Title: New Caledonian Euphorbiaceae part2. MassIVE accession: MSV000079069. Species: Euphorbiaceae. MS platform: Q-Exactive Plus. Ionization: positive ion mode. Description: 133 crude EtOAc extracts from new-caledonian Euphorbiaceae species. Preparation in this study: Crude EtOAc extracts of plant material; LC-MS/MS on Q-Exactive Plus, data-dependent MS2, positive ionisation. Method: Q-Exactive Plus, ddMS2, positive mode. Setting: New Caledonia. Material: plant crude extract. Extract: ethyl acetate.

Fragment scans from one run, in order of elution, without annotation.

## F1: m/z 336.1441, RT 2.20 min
ions <- data.frame(mz = c(318.1326, 290.1389, 276.1227, 265.0899, 264.0862, 262.0702, 249.0629),
  intensity = c(6, 14, 25, 9, 100, 5, 7))

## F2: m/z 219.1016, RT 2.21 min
ions <- data.frame(mz = c(219.1013, 201.0909, 189.0909, 186.0674, 175.0750, 174.0675, 169.0647, 159.0803, 159.0064, 157.0649, 141.0700, 134.9561, 131.0857, 129.0700),
  intensity = c(42, 40, 100, 15, 13, 54, 16, 32, 23, 18, 18, 15, 30, 15))

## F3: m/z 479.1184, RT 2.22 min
ions <- data.frame(mz = c(333.0604, 317.0650, 301.0938, 263.0549, 245.0444, 233.0448, 223.0602, 219.0657, 205.0497, 197.0445, 195.0289, 191.0337, 175.0395, 151.0390),
  intensity = c(11, 10, 5, 6, 5, 21, 6, 5, 9, 6, 13, 13, 5, 100))

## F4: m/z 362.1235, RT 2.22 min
ions <- data.frame(mz = c(362.1234, 330.0971, 315.0737, 302.1019, 289.0898, 288.0864, 273.0627, 271.0838, 260.0914, 257.0675, 256.0604, 242.0809, 228.0651, 75.0446),
  intensity = c(9, 34, 20, 6, 8, 100, 15, 12, 9, 10, 20, 10, 5, 59))

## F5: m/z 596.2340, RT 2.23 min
ions <- data.frame(mz = c(422.1815, 261.1311, 260.1279, 243.1207, 242.1174, 210.0914, 188.0705, 97.0287),
  intensity = c(3, 5, 65, 8, 100, 4, 29, 22))

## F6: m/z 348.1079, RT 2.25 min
ions <- data.frame(mz = c(316.0815, 288.0863, 272.0916, 260.0917, 257.0678, 256.0602, 246.0760, 229.0706, 228.0654, 217.0729, 200.0704, 187.0626, 174.0550, 159.0676),
  intensity = c(44, 26, 11, 69, 27, 48, 95, 12, 100, 14, 16, 27, 40, 19))

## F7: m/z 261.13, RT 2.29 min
ions <- data.frame(mz = c(261.1313, 243.1209, 242.1176, 211.0952, 210.0914, 189.0741, 188.0707, 158.0602, 130.0652),
  intensity = c(9, 23, 64, 4, 14, 23, 100, 5, 3))

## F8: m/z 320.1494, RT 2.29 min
ions <- data.frame(mz = c(320.1493, 303.1426, 302.1387, 287.1150, 270.1125, 269.1047, 262.1076, 249.0951, 248.0918, 217.0734),
  intensity = c(17, 5, 44, 9, 6, 3, 3, 8, 100, 9))

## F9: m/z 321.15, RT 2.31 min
ions <- data.frame(mz = c(321.1525, 303.1420, 302.1385, 288.1175, 287.1148, 270.1121, 269.1051, 249.0950, 248.0917, 218.0790, 217.0734, 216.0656, 63.9141),
  intensity = c(7, 18, 40, 4, 9, 6, 4, 31, 100, 4, 11, 3, 4))

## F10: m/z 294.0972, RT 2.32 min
ions <- data.frame(mz = c(294.0969, 280.0772, 279.0736, 265.0532, 264.0501, 262.0712, 252.0499, 237.0630, 234.9884, 234.0760, 219.0520, 63.9222),
  intensity = c(42, 5, 66, 7, 100, 3, 8, 25, 6, 25, 7, 4))

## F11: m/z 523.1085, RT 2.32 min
ions <- data.frame(mz = c(275.0549, 251.0548, 247.0600, 243.0286, 233.0443, 223.0600, 221.0439, 219.0650, 205.0498, 197.0442, 195.0288, 191.0338, 154.0214, 153.0182),
  intensity = c(18, 23, 14, 6, 27, 13, 5, 8, 11, 6, 12, 34, 4, 100))

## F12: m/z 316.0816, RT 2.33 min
ions <- data.frame(mz = c(316.0820, 289.0899, 288.0864, 257.0687, 242.0805, 229.0733, 172.0757, 114.0915),
  intensity = c(4, 7, 100, 4, 6, 37, 5, 10))

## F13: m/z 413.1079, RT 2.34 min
ions <- data.frame(mz = c(275.0546, 260.0314, 257.0444, 251.0549, 247.0599, 233.0443, 219.0651, 209.0443, 207.0286, 205.0492, 197.0444, 195.0287, 181.0495, 85.0289),
  intensity = c(73, 17, 18, 23, 100, 44, 60, 17, 20, 26, 27, 21, 19, 30))

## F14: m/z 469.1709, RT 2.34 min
ions <- data.frame(mz = c(265.1065, 248.0999, 247.0964, 229.0855, 175.0390, 127.0389, 114.0917, 85.0291),
  intensity = c(18, 9, 100, 11, 28, 4, 8, 5))

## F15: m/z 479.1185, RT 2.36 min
ions <- data.frame(mz = c(263.0544, 251.0545, 247.0599, 245.0444, 233.0441, 223.0602, 221.0440, 219.0649, 205.0490, 197.0446, 195.0287, 193.0502, 191.0338, 151.0389),
  intensity = c(4, 4, 4, 4, 19, 7, 4, 5, 8, 7, 10, 5, 13, 100))

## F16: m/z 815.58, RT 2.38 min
ions <- data.frame(mz = c(815.5812, 64.1939),
  intensity = c(100, 3))

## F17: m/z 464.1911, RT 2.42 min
ions <- data.frame(mz = c(260.1277, 243.1207, 242.1173, 210.0913, 200.0701, 188.0705),
  intensity = c(33, 9, 100, 9, 3, 34))

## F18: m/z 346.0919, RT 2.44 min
ions <- data.frame(mz = c(332.0763, 315.0688, 314.0656, 270.0759, 256.0602, 255.0521, 246.0759, 229.0686, 228.0653, 200.0705, 114.0916),
  intensity = c(5, 4, 52, 8, 30, 3, 39, 6, 100, 10, 4))

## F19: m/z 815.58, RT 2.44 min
ions <- data.frame(mz = c(815.5800, 64.1254, 64.1224, 64.1181),
  intensity = c(100, 3, 10, 1))

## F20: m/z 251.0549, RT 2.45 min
ions <- data.frame(mz = c(251.0536, 233.0443, 223.0599, 219.0284, 205.0495, 192.0369, 191.0338, 190.0261, 177.0545, 163.0386, 147.0446, 119.0493),
  intensity = c(4, 30, 5, 5, 38, 7, 100, 5, 11, 6, 3, 3))

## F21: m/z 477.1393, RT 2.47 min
ions <- data.frame(mz = c(297.0752, 279.0494, 261.0390, 243.0283, 219.0285, 196.0319, 195.0287, 191.0334, 183.0286, 177.0184, 165.0180, 151.0388, 147.0437, 114.0915),
  intensity = c(8, 9, 69, 17, 50, 7, 100, 16, 7, 9, 16, 11, 13, 11))

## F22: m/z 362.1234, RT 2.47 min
ions <- data.frame(mz = c(331.1003, 330.0968, 315.0733, 300.0858, 287.0782, 270.0755, 270.0395, 257.0678, 256.0597, 255.0522, 245.0634, 244.0601, 242.0810, 199.0624),
  intensity = c(6, 70, 11, 3, 14, 8, 7, 6, 5, 8, 6, 100, 4, 3))

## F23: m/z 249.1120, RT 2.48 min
ions <- data.frame(mz = c(249.1119, 231.1011, 216.0792, 204.0780, 199.0752, 189.0909, 187.0753, 171.0802, 161.0961, 159.0804, 157.0649, 151.0386, 131.0857, 129.0698),
  intensity = c(100, 25, 11, 38, 10, 29, 59, 19, 25, 81, 16, 9, 34, 23))

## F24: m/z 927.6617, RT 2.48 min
ions <- data.frame(mz = c(927.6614),
  intensity = c(100))

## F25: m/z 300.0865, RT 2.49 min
ions <- data.frame(mz = c(300.0865, 285.0628, 270.0396, 257.0679, 256.0600, 254.0442, 244.0602, 242.0449, 241.0724, 240.0650, 239.0575, 229.0722, 228.0654, 64.0060),
  intensity = c(100, 19, 3, 11, 7, 3, 4, 8, 2, 6, 9, 9, 40, 3))

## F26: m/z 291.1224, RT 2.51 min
ions <- data.frame(mz = c(291.1224, 250.1152, 249.1119, 231.1014, 216.0781, 204.0783, 199.0752, 198.0676, 189.0909, 187.0752, 171.0804, 170.0725, 161.0961, 159.0803),
  intensity = c(36, 8, 100, 68, 24, 11, 10, 8, 12, 29, 14, 18, 7, 21))

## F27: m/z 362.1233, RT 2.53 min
ions <- data.frame(mz = c(331.0989, 330.0970, 315.0734, 287.0782, 270.0751, 270.0414, 257.0677, 256.0601, 255.0529, 245.0640, 244.0603, 242.0819, 114.0918),
  intensity = c(5, 71, 8, 14, 8, 6, 7, 5, 6, 5, 100, 4, 3))

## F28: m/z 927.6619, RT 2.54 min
ions <- data.frame(mz = c(927.6606, 64.4409),
  intensity = c(100, 4))

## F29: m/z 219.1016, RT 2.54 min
ions <- data.frame(mz = c(219.1011, 201.0910, 190.0942, 189.0909, 186.0674, 175.0751, 174.0675, 169.0645, 159.0804, 159.0066, 157.0647, 141.0698, 131.0857, 129.0698),
  intensity = c(38, 41, 8, 100, 13, 11, 43, 15, 29, 12, 19, 16, 27, 15))

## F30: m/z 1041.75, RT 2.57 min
ions <- data.frame(mz = c(1041.7480, 1040.7456),
  intensity = c(100, 84))

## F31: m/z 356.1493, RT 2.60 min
ions <- data.frame(mz = c(356.1489, 338.1383, 285.0951, 284.0915, 114.0916),
  intensity = c(27, 4, 8, 100, 12))

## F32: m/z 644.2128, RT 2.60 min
ions <- data.frame(mz = c(644.2127, 572.1544, 477.1738, 476.1704, 405.1159, 404.1129, 338.1390, 322.1437, 308.1282, 266.0806, 256.0967, 254.0813),
  intensity = c(20, 5, 4, 21, 12, 100, 5, 9, 3, 6, 20, 7))

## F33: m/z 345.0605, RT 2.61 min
ions <- data.frame(mz = c(345.0602, 331.0400, 330.0367, 329.0291, 315.0131, 314.0394, 313.0340, 312.0262, 285.0392),
  intensity = c(76, 9, 94, 6, 13, 16, 100, 3, 12))

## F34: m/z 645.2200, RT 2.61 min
ions <- data.frame(mz = c(645.2151, 572.1545, 477.1735, 476.1705, 406.1187, 405.1161, 404.1127, 338.1379, 322.1432, 266.0809, 257.1001, 256.0966, 254.0810),
  intensity = c(11, 5, 10, 17, 3, 36, 100, 6, 8, 8, 4, 19, 8))

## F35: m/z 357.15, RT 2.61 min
ions <- data.frame(mz = c(357.1526, 338.1385, 285.0948, 284.0915),
  intensity = c(11, 4, 29, 100))

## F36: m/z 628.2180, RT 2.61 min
ions <- data.frame(mz = c(628.2172, 572.1555, 461.1784, 460.1755, 405.1159, 404.1127, 322.1436, 308.1280, 292.0963, 266.0807, 256.0966, 254.0810),
  intensity = c(34, 9, 3, 17, 12, 100, 31, 5, 3, 7, 19, 7))

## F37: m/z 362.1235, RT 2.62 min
ions <- data.frame(mz = c(331.1007, 330.0971, 315.0734, 302.1022, 287.0786, 271.0835, 270.0756, 270.0394, 257.0670, 256.0602, 255.0525, 244.0603, 242.0811, 228.0652),
  intensity = c(7, 78, 11, 6, 14, 9, 9, 6, 8, 27, 7, 100, 12, 7))

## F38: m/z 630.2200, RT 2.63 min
ions <- data.frame(mz = c(630.2233, 573.1586, 461.1781, 460.1753, 406.1189, 405.1158, 404.1126, 323.1467, 322.1437, 257.0999, 256.0966, 255.0853, 254.0813, 63.9133),
  intensity = c(16, 10, 19, 6, 26, 100, 51, 25, 19, 15, 19, 6, 7, 8))

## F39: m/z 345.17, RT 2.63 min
ions <- data.frame(mz = c(331.0401, 330.0367, 329.0292, 327.1584, 315.0131, 314.0390, 313.0339, 309.1484, 299.1641, 285.0389, 241.0857, 223.0752),
  intensity = c(10, 96, 4, 5, 12, 17, 100, 4, 11, 13, 10, 5))

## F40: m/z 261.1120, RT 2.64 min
ions <- data.frame(mz = c(261.1101, 219.1014, 202.0937, 201.0908, 192.9619, 191.1068, 189.0908, 186.0681, 174.0676, 169.0645, 159.0803, 157.0644, 141.0699, 131.0856),
  intensity = c(7, 60, 6, 100, 4, 6, 44, 14, 8, 12, 13, 7, 8, 5))

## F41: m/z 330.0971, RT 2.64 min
ions <- data.frame(mz = c(273.0948, 272.0914, 257.0677, 256.0602, 244.0601, 242.0811, 242.0444, 228.0653, 172.0756),
  intensity = c(8, 100, 29, 29, 6, 8, 7, 12, 3))

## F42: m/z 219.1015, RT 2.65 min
ions <- data.frame(mz = c(219.1011, 201.0908, 192.9622, 189.0910, 175.0748, 174.0675, 159.0806, 159.0066, 157.0649, 150.9513, 141.0702, 134.9561, 131.0856, 63.9750),
  intensity = c(41, 36, 16, 100, 16, 46, 32, 29, 15, 14, 16, 17, 30, 22))

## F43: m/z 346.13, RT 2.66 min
ions <- data.frame(mz = c(300.0863, 299.0785, 290.1021, 287.0789, 286.1070, 258.1125, 258.0764, 256.0602, 244.0601, 243.0880, 229.0728, 228.0652, 226.0499, 114.0915),
  intensity = c(48, 17, 17, 29, 22, 29, 16, 48, 25, 18, 23, 24, 24, 100))

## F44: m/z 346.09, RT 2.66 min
ions <- data.frame(mz = c(300.0863, 299.0786, 290.1018, 287.0787, 286.1068, 272.0916, 258.1125, 256.0601, 244.0601, 243.0879, 229.0729, 228.0654, 226.0499, 114.0916),
  intensity = c(45, 18, 20, 32, 21, 17, 28, 43, 26, 16, 22, 23, 22, 100))

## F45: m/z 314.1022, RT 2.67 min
ions <- data.frame(mz = c(299.0783, 284.0549, 281.0678, 271.0831, 270.0745, 269.0678, 256.0600, 253.0729, 241.0723, 228.0651, 184.0755, 177.0545, 145.0282, 121.0649),
  intensity = c(23, 72, 19, 18, 23, 97, 83, 30, 21, 25, 17, 100, 36, 50))

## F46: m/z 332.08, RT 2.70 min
ions <- data.frame(mz = c(332.0768, 273.0635, 258.0400, 253.0863, 242.0893, 242.0457, 241.0862, 230.0450, 215.0580, 199.0392, 187.0632, 187.0391, 174.0552, 159.0682),
  intensity = c(100, 67, 10, 10, 12, 6, 52, 12, 10, 25, 6, 8, 11, 8))

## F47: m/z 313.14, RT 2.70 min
ions <- data.frame(mz = c(284.0558, 269.0683, 256.0605, 253.0858, 243.1027, 242.0893, 241.0864, 225.0931, 223.0757, 199.0753, 199.0393, 177.0549, 145.0286, 121.0650),
  intensity = c(10, 14, 12, 12, 7, 10, 100, 5, 16, 6, 43, 19, 6, 8))

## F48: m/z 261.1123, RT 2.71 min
ions <- data.frame(mz = c(261.1085, 220.1050, 219.1015, 202.0952, 201.0910, 191.1068, 189.0909, 187.0748, 186.0676, 174.0673, 169.0649, 159.0804, 141.0700, 131.0859),
  intensity = c(8, 4, 56, 6, 100, 4, 42, 5, 14, 7, 10, 12, 10, 5))

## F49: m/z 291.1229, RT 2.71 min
ions <- data.frame(mz = c(291.1233, 250.1155, 249.1124, 231.1019, 216.0785, 204.0785, 199.0757, 198.0679, 189.0914, 187.0758, 171.0807, 170.0728, 161.0965, 159.0808),
  intensity = c(34, 8, 100, 71, 28, 10, 12, 9, 13, 28, 15, 18, 8, 21))

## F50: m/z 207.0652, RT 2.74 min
ions <- data.frame(mz = c(207.0650, 192.0413, 189.1277, 184.9691, 179.0704, 176.0425, 175.0388, 174.9852, 164.0468, 157.0393, 147.0440, 119.0493, 115.9642, 91.0546),
  intensity = c(42, 31, 4, 64, 16, 4, 79, 10, 8, 11, 84, 100, 9, 37))

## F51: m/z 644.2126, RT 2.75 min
ions <- data.frame(mz = c(644.2131, 572.1555, 477.1704, 476.1695, 405.1158, 404.1124, 338.1379, 322.1430, 308.1276, 266.0800, 256.0963, 254.0794),
  intensity = c(19, 5, 4, 20, 15, 100, 4, 10, 4, 7, 19, 7))

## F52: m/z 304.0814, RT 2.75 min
ions <- data.frame(mz = c(273.0583, 272.0549, 245.0632, 244.0601, 219.0656, 172.0755, 142.0650),
  intensity = c(13, 83, 7, 100, 5, 38, 20))

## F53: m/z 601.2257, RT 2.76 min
ions <- data.frame(mz = c(601.2260, 507.1462, 455.1614, 356.8437, 114.0912, 65.9825, 65.8874, 65.8843),
  intensity = c(100, 6, 8, 7, 25, 7, 12, 12))

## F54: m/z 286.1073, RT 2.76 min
ions <- data.frame(mz = c(286.1072, 272.0863, 271.0838, 270.0759, 258.0756, 257.0639, 256.0602, 254.0800, 253.0721, 252.0656, 242.0808, 240.0652, 225.0777),
  intensity = c(68, 7, 84, 14, 3, 8, 100, 9, 15, 5, 21, 7, 12))

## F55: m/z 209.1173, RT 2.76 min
ions <- data.frame(mz = c(209.1169, 203.9383, 191.1065, 163.1117, 149.0960, 145.1011, 131.0855, 121.1013, 121.0648, 107.0857, 93.0703, 79.0547, 71.0497, 69.0705),
  intensity = c(37, 38, 35, 37, 92, 49, 100, 33, 31, 47, 24, 19, 24, 20))

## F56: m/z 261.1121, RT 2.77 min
ions <- data.frame(mz = c(261.1121, 220.1049, 219.1016, 202.0945, 201.0910, 189.0910, 186.0676, 174.0675, 170.0723, 169.0648, 159.0806, 157.0650, 141.0699, 131.0856),
  intensity = c(10, 6, 59, 8, 100, 46, 15, 9, 6, 11, 10, 5, 10, 6))

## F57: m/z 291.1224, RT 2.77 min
ions <- data.frame(mz = c(291.1226, 250.1152, 249.1120, 231.1015, 216.0782, 204.0780, 199.0753, 198.0674, 189.0909, 187.0753, 171.0804, 170.0725, 159.0804, 131.0857),
  intensity = c(34, 9, 100, 73, 29, 10, 11, 10, 13, 30, 14, 19, 23, 8))

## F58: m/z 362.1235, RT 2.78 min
ions <- data.frame(mz = c(331.1010, 330.0973, 315.0738, 287.0789, 273.0583, 272.0553, 256.0602, 244.0606),
  intensity = c(9, 100, 21, 15, 4, 55, 4, 8))

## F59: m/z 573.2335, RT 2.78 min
ions <- data.frame(mz = c(365.1381, 292.1256, 291.1227, 249.1122, 231.1017, 219.1018, 217.0857, 216.0781, 187.0755, 167.0704, 159.0806, 111.0442),
  intensity = c(3, 7, 100, 43, 35, 4, 3, 5, 6, 5, 4, 3))

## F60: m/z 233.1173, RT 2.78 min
ions <- data.frame(mz = c(233.1170, 218.0941, 201.0909, 186.0672, 173.0960, 173.0599, 169.0644, 158.0725, 145.1012, 145.0647, 144.0569, 143.0855, 141.0699, 117.0700),
  intensity = c(100, 10, 52, 8, 60, 11, 13, 30, 18, 37, 8, 11, 13, 9))
